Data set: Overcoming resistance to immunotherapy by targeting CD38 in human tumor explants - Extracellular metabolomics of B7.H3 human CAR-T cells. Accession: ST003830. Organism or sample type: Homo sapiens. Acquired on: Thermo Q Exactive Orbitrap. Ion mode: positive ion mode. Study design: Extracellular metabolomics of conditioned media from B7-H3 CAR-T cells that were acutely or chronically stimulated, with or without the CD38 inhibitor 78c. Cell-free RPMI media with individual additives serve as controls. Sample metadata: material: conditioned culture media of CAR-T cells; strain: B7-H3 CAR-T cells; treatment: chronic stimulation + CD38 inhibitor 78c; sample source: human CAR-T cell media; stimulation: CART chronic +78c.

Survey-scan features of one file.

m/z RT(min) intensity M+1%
229.082 8.53 2.6e6 -
129.066 8.53 2.1e6 -
381.087 8.53 1.9e6 17
127.050 8.53 1.8e6 -
147.077 8.53 1.7e6 -
222.097 8.53 1.6e6 -
172.061 8.53 1.3e6 -
287.135 8.53 1.3e6 -
199.072 8.53 1.1e6 -
326.089 8.53 9.2e5 -
261.156 8.53 7.8e5 -
336.068 8.53 7.6e5 -
248.076 8.53 7.3e5 -
207.098 8.53 6.9e5 -
226.082 8.53 6.2e5 -
332.145 8.53 4.6e5 -
154.098 8.53 4.6e5 -
211.019 8.53 4.4e5 -
252.108 8.53 4.4e5 -
128.034 8.53 4.1e5 -
115.076 8.53 4.0e5 -
164.092 8.53 3.9e5 -
313.151 8.53 3.8e5 -
178.071 8.54 3.1e6 9
262.129 8.54 2.2e6 10
275.088 8.54 2.1e6 -
143.045 8.54 1.9e6 -
405.190 8.54 1.6e6 -
298.094 8.54 1.2e6 -
228.098 8.54 8.8e5 -
150.066 8.54 7.7e5 -
142.050 8.54 4.7e5 -
181.061 8.54 4.7e5 -
241.082 8.54 3.6e5 -
262.092 8.54 3.3e5 -
177.088 8.54 3.3e5 -
134.081 8.56 3.5e6 -
239.139 8.56 3.1e6 13
109.076 8.56 3.0e6 -
393.118 8.56 1.3e6 -
325.052 8.56 1.2e6 -
166.071 8.56 7.4e5 -
260.124 8.56 6.6e5 -
140.071 8.56 5.8e5 -
377.086 8.56 4.1e5 -
213.094 8.56 3.3e5 -
357.141 8.56 3.3e5 -
235.093 8.58 3.3e6 9
241.130 8.58 2.8e6 11
347.076 8.58 2.2e6 -
191.067 8.58 1.3e6 -
175.119 8.58 1.3e6 -
372.131 8.58 1.0e6 -
233.063 8.58 1.0e6 -
215.067 8.58 9.4e5 -
417.148 8.58 9.3e5 -
261.054 8.58 8.6e5 -
257.077 8.58 7.0e5 -
363.050 8.58 6.2e5 -
220.082 8.58 6.2e5 -
208.082 8.58 6.1e5 -
190.071 8.58 5.7e5 -
375.071 8.58 5.4e5 -
112.039 8.58 5.3e5 -
218.066 8.58 4.7e5 -
164.055 8.58 4.7e5 -
190.144 8.58 3.9e5 -
187.108 8.60 3.5e6 7
307.026 8.60 2.5e6 -
341.124 8.60 2.0e6 -
370.115 8.60 1.7e6 -
201.087 8.60 1.6e6 -
286.140 8.60 1.3e6 -
388.162 8.60 1.0e6 -
407.076 8.60 1.0e6 -
390.106 8.60 9.7e5 -
183.087 8.60 8.2e5 -
495.078 8.60 7.9e5 -
382.152 8.60 7.4e5 -
446.094 8.60 7.3e5 -
306.030 8.60 6.7e5 -
470.168 8.60 6.7e5 -
392.106 8.60 6.6e5 -
216.087 8.60 5.8e5 -
494.080 8.60 5.4e5 -
306.057 8.60 5.3e5 -
346.125 8.60 5.2e5 -
126.103 8.60 5.1e5 -
305.098 8.60 5.0e5 -
195.077 8.60 4.3e5 -
302.098 8.60 4.3e5 -
218.102 8.60 3.9e5 -
194.111 8.60 3.8e5 -
258.045 8.60 3.6e5 -
198.076 8.60 3.5e5 -
174.040 8.60 3.5e5 -
275.124 8.60 3.3e5 -
166.091 8.62 9.3e5 -
307.066 8.62 8.1e5 -
369.119 8.62 4.6e5 -
341.059 8.62 4.4e5 -
380.049 8.62 3.9e5 -
289.055 8.62 3.8e5 -
227.055 8.62 3.8e5 -
301.075 8.64 2.0e6 -
173.056 8.64 1.5e6 -
490.121 8.64 1.4e6 28
489.124 8.64 6.9e5 -
246.061 8.64 6.8e5 -
333.099 8.64 6.0e5 -
192.051 8.64 5.7e5 -
235.030 8.64 4.9e5 -
574.196 8.64 4.3e5 -
156.029 8.66 2.2e6 -
368.136 8.66 8.0e5 23
147.040 8.66 3.8e5 -
299.135 8.68 8.2e5 -
248.113 8.68 5.4e5 -
351.159 8.70 1.8e6 -
191.103 8.70 1.2e6 -
263.087 8.70 6.6e5 -
315.089 8.70 6.2e5 -
110.071 8.72 3.4e6 -
186.149 8.72 9.4e5 -
242.284 8.72 6.2e5 -
212.056 8.72 3.4e5 -
178.087 8.74 1.8e6 -
142.086 8.74 7.7e5 -
109.029 8.74 4.3e5 -
200.165 8.75 3.1e6 -
120.081 8.75 2.3e6 -
74.060 8.75 1.9e6 -
137.046 8.75 1.9e6 -
192.102 8.75 1.0e6 -
170.118 8.75 6.6e5 -
181.090 8.75 6.6e5 -
662.061 8.75 6.6e5 -
234.149 8.75 5.9e5 -
176.074 8.75 4.5e5 -
152.035 8.75 3.4e5 -
104.102 8.77 1.1e6 -
104.115 8.77 1.0e6 -
237.108 8.77 8.1e5 -
603.066 8.77 5.5e5 -
219.134 8.79 2.1e6 -
707.076 8.79 2.0e6 -
283.050 8.79 1.7e6 -
389.057 8.79 1.0e6 -
304.046 8.79 9.8e5 -
104.119 8.79 9.4e5 -
172.072 8.79 5.4e5 -
162.022 8.79 3.5e5 -
129.074 8.79 3.5e5 -
318.130 8.81 2.9e6 -
393.051 8.81 2.0e6 -
160.043 8.81 1.0e6 -
82.052 8.81 9.2e5 -
97.029 8.81 8.0e5 -
554.057 8.81 7.8e5 -
184.133 8.81 6.3e5 -
79.450 8.81 5.0e5 -
719.059 8.83 3.5e6 -
310.113 8.83 3.0e6 -
104.135 8.83 2.4e6 -
282.064 8.83 2.0e6 -
503.052 8.83 2.0e6 -
187.069 8.83 1.8e6 -
287.044 8.83 1.8e6 -
450.048 8.83 1.4e6 -
293.160 8.83 1.4e6 -
712.068 8.83 1.3e6 -
139.050 8.83 1.1e6 -
660.064 8.83 1.0e6 -
395.048 8.83 9.5e5 -
605.064 8.83 9.2e5 -
189.985 8.83 7.8e5 -
194.081 8.83 7.8e5 -
113.035 8.83 5.4e5 -
289.041 8.83 5.2e5 -
79.007 8.83 4.7e5 -
79.006 8.83 4.0e5 -
448.051 8.85 3.6e6 -
332.095 8.85 2.4e6 -
179.041 8.85 2.3e6 -
112.087 8.85 2.2e6 -
285.047 8.85 2.2e6 -
132.058 8.85 1.9e6 -
107.066 8.85 1.5e6 -
292.103 8.85 1.4e6 -
607.061 8.85 1.3e6 -
243.184 8.85 1.3e6 -
216.098 8.85 1.0e6 -
79.451 8.85 5.0e5 -
132.036 8.87 1.9e6 -
132.025 8.87 1.9e6 -
132.055 8.87 1.2e6 -
609.057 8.87 1.1e6 -
133.083 8.87 1.0e6 -
115.058 8.87 8.0e5 -
234.097 8.87 7.6e5 -
